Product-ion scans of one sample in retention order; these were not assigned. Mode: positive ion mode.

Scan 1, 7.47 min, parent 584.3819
- ++++ (>50%): 584.381
- ++ (4-15%): 581.903,582.408
- + (<4%): 573.391,573.892,89.059,133.085,177.111,581.372,461.266,188.102,574.394,144.077,166.089,254.142,221.138,232.130,85.100

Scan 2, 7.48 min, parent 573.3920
- ++++ (>50%): 570.356,133.084,89.059,188.101,166.089,210.117,232.128
- +++ (15-50%): 573.395,556.325,461.265,254.141,333.187,571.414,177.113,221.136,571.352,570.866,144.077,134.087,276.158,556.817,322.741,300.224,461.768,90.062,569.850,199.123,569.320,154.026,249.040,313.310,525.288
- ++ (4-15%): 429.278

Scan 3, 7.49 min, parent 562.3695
- ++++ (>50%): 562.369
- + (<4%): 559.890,560.393,551.879,551.379,133.085,89.059,177.111,210.115,559.361,439.753,439.251,232.129,254.142,552.383,434.308,144.077,188.102,166.089,221.137,276.154

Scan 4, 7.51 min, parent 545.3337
- ++++ (>50%): 545.334
- +++ (15-50%): 543.387
- ++ (4-15%): 138.031,204.071,160.045,182.059,147.038,309.276,542.363,249.037,541.859,205.013,257.102,433.211
- + (<4%): 89.060,226.085,270.107,542.862,293.064,133.086,469.163,248.097,146.038,161.047,227.084,309.305,381.118,148.038,222.014,207.013,337.093,231.031,160.986,183.056,433.715

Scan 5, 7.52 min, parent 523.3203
- ++++ (>50%): 523.320
- ++ (4-15%): 182.058,160.044,147.037,138.031,226.085,204.070,337.091,249.041,411.193,205.016,411.699
- + (<4%): 89.061,469.178,381.118,293.069,85.102,133.084,178.998,257.104,160.988,513.201,235.090,177.112,183.059,520.355,248.096,519.851,270.108,161.044,309.283,207.018,425.148,275.056

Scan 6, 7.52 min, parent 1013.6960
- ++++ (>50%): 1013.696
- + (<4%): 1009.746,1010.752,89.060,1011.727,133.083

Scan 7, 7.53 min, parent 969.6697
- ++++ (>50%): 969.670
- + (<4%): 965.719,966.717,133.087

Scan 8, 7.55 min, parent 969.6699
- ++++ (>50%): 969.670
- + (<4%): 965.720,966.724,133.086

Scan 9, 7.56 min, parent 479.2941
- ++++ (>50%): 479.294
- ++ (4-15%): 147.038,367.169,138.032,182.058,204.075,309.281,249.041,205.015,293.069,368.169,337.089,139.035,179.000
- + (<4%): 160.047,425.140,226.082,381.121,469.177,177.111,248.101,233.041,367.680,310.286,231.029,250.048,207.015,257.107,162.990,459.360,294.169,85.099,160.975,176.975,476.326,477.343

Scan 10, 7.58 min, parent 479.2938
- ++++ (>50%): 479.295
- +++ (15-50%): 182.057,138.034,147.039,367.172
- ++ (4-15%): 204.068,205.014,85.102,231.032,337.102,435.372,310.309,239.151,160.042,178.116,270.112,309.282,226.074,178.999,249.039,283.273,425.144,477.400,235.097,257.107,299.276,310.275,476.326,248.035,291.750,381.120,469.165,152.054,176.984,160.990,282.286

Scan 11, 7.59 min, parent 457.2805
- ++++ (>50%): 457.280
- +++ (15-50%): 374.191,345.154
- ++ (4-15%): 182.058,376.184,455.366,160.044,309.284,455.334,205.016,375.190,147.036,249.039,138.031,204.071,425.146,257.099,381.120,392.207,293.065,207.022,337.098
- + (<4%): 235.093,161.049,95.085,394.201,133.094,89.058,319.081,329.183,426.150,217.156,248.104,257.185,226.081

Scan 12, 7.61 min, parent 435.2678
- ++++ (>50%): 435.268
- +++ (15-50%): 323.143,425.301
- ++ (4-15%): 425.801,182.056,282.277,147.037,256.003,138.031,264.267,160.044,184.073,205.016,237.995,293.068,424.299,425.146,249.038,204.069,89.058,337.092,197.168,226.085,433.297,381.118,426.299
- + (<4%): 85.100,235.091,95.082,248.097,257.103,178.998,355.195,180.138,222.018,161.044
